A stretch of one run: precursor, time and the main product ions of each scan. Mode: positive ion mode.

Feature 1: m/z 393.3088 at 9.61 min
strong (>30%): 126.0526 290.2451 335.3032 393.3090
medium (5-30%): 268.2633

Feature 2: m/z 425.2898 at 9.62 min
strong (>30%): 95.0492 109.1013 155.0704
medium (5-30%): 81.0701 83.0493 93.0699 95.0855 107.0855 109.0649 121.1012 123.1168 135.1167 137.0598 151.1119 159.1169 177.1275 193.1588 195.1378
weak (<5%): 85.0650 105.0699 113.0597 119.0854 127.0753 133.1011 145.1012 167.1432 177.1637 205.1226

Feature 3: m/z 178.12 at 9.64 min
strong (>30%): 119.0492 178.1227
medium (5-30%): 91.0543
weak (<5%): 88.0217

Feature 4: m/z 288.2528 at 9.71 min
strong (>30%): 88.0758 106.0863
medium (5-30%): 227.2008 288.2535
weak (<5%): 270.2432

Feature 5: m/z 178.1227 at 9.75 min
strong (>30%): 119.0492 178.1227
medium (5-30%): 91.0543
weak (<5%): 88.0217

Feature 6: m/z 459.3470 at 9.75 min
strong (>30%): 81.0700 93.0699 95.0493 95.0857 105.0702 107.0857 109.1013 119.0856 121.1011 133.1008 145.1014 159.1169 175.1483 177.1275
medium (5-30%): 83.0493 111.0805 123.1168 125.0959 131.0858 135.1170 147.1169 149.1325 157.1017 161.0963 161.1331 173.1321 175.1122 187.1483

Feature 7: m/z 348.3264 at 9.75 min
strong (>30%): 117.0700 348.3269
medium (5-30%): 91.0543 119.0854 136.1122 212.2374 214.2528
weak (<5%): 83.0858 97.1012 109.1013 115.0542 135.0804 145.1004 211.2056 256.2634

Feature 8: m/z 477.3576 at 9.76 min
strong (>30%): 81.0701 83.0495 93.0699 95.0857 105.0699 107.0856 109.1013 119.0856 121.1014 125.0962 133.1012 135.1168 145.1014 147.1172 159.1171 175.1484 177.1273
medium (5-30%): 79.0545 95.0491 109.0647 111.0805 123.1169 131.0857 149.1331 161.1331 173.1332 187.1484 189.1639

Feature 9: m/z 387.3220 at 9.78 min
strong (>30%): 254.2478
medium (5-30%): 387.3218
weak (<5%): 134.0811

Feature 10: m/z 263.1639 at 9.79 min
strong (>30%): 207.1018 263.1640
medium (5-30%): 81.0701 93.0700 95.0855 105.0699 107.0857 119.0855 121.1010 133.1012 147.0802 147.1164 161.0964 175.1482 179.1069 185.1326 203.1432 217.1593 245.1534
weak (<5%): 91.0542 99.0438 143.0860 145.1009 149.0959 159.1169 165.0908 231.1375 245.1912

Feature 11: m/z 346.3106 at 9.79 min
strong (>30%): 346.3083
medium (5-30%): 105.0699 133.0649 212.2374 284.2947
weak (<5%): 81.0697 88.0754 91.0541 93.0698 95.0852 102.0907 109.1006 116.0510 119.0851 162.1273 183.1734 211.2053 254.2495 305.1694

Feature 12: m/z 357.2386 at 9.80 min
strong (>30%): 325.2122 357.2403
medium (5-30%): 90.9767 142.0864 220.9349 223.1451 255.1701 293.1864 295.2015 339.2290
weak (<5%): 135.1166 271.1292 288.9218 298.2746

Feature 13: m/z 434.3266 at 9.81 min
strong (>30%): 112.1121 434.3268
medium (5-30%): 416.3163
weak (<5%): 93.0700 177.1274 398.3058

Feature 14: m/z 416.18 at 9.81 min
strong (>30%): 336.2509
medium (5-30%): 194.1154 208.1310 334.2353
weak (<5%): 85.0286 119.0857

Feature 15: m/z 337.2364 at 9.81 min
strong (>30%): 81.0702 99.0806 171.1170 245.1532 251.1798 301.2152 337.2372
medium (5-30%): 93.0700 95.0855 109.1013 119.0856 121.1014 123.1170 133.1012 135.1165 145.1010 149.0963 163.1119 185.1328 199.1474 203.1426 217.1586 221.1527 239.1800 259.2052 269.1888 319.1911 319.2279

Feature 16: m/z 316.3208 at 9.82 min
strong (>30%): 316.3210
medium (5-30%): 88.0758 106.0863
weak (<5%): 85.1015 255.2324 298.3102

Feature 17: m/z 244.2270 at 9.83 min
strong (>30%): 95.0856 227.2008 244.2272
medium (5-30%): 81.0701 83.0858 85.1012 107.9669 109.1012 183.1747 226.2168
weak (<5%): 90.9769 123.1170 226.1821

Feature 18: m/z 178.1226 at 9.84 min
strong (>30%): 119.0492 178.1227
medium (5-30%): 91.0543
weak (<5%): 88.0217

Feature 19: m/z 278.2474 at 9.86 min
strong (>30%): 81.0701 93.0699 95.0855 107.0857 109.1013 121.1013 123.1168 135.1167 149.1325 243.2111 261.2211 278.2473
medium (5-30%): 79.0545 83.0858 91.0542 97.1011 119.0857 131.0855 137.1325 145.1011 147.1167 151.1483 159.1165 161.1326 163.1481 173.1326 177.1636 187.1483

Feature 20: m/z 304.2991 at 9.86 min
strong (>30%): 91.0543 304.3008
medium (5-30%): 119.0857 136.1121 212.2372
weak (<5%): 101.0594 107.0859 121.1015 156.1752 233.2734

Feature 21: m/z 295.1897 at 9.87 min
strong (>30%): 99.0441 263.1640
medium (5-30%): 81.0700 90.9767 93.0699 95.0857 105.0700 107.0857 119.0855 131.0699 135.0803 147.1170 158.9641 161.0965 165.0908 165.1274 203.1431 207.1015 217.1597 221.1166 221.1534 277.2159 295.1895
weak (<5%): 85.0649 133.1017 135.1169 147.0798 157.1012

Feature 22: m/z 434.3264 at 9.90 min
strong (>30%): 112.1121 416.3164 434.3283
medium (5-30%): 93.0700 177.1277 398.3081
weak (<5%): 95.0858

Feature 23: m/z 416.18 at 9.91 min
strong (>30%): 336.2507
medium (5-30%): 180.0996 194.1152 334.2356 416.1739
weak (<5%): 119.0853 318.2399

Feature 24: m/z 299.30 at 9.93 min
strong (>30%): 258.2791 282.2789
medium (5-30%): 285.0274
weak (<5%): 81.0702 83.0858 95.0856 97.1014 240.2686

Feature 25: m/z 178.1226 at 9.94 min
strong (>30%): 119.0492 178.1226
medium (5-30%): 91.0543
weak (<5%): 88.0216

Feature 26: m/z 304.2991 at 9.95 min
strong (>30%): 91.0542 304.2991
medium (5-30%): 212.2372

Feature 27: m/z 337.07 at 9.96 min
strong (>30%): 81.0701 83.0857 93.0699 95.0854 107.0857 109.1014 121.1010 133.1011 135.1175 137.0963 137.1601 149.1324 159.1170 175.1472 177.0925 188.0757 241.1575 301.2152 319.2245

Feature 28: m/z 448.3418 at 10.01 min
strong (>30%): 112.1121 430.3318 448.3424
medium (5-30%): 412.3213
weak (<5%): 107.0856 164.1436 191.1432 266.2109

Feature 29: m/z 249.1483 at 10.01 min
strong (>30%): 175.1118 189.1274 249.1485
medium (5-30%): 119.0858 133.1013 147.1167 149.0961 161.0961 217.1228
weak (<5%): 105.0698 107.0857 124.0869 136.0882 147.0807 157.1014 161.1326 162.0429 171.1170

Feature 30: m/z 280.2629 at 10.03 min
strong (>30%): 81.0701 83.0857 95.0856 97.1012 109.1013 119.0855 121.1011 123.1169 133.1013 245.2264 263.2368 280.2623
medium (5-30%): 91.0542 93.0698 100.0756 105.0699 107.0856 114.0915 128.1071 135.1170 137.1324 147.1169 149.1326 151.1482 161.1328 163.1483 165.1637 175.1478

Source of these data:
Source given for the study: environmental samples
Acquired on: Q Exactive
Sample: setting: coral reef; extract: PPL solid phase extraction; material: coral reef seawater dissolved organic matter
Project: Coral Reef DOM - HRAMP
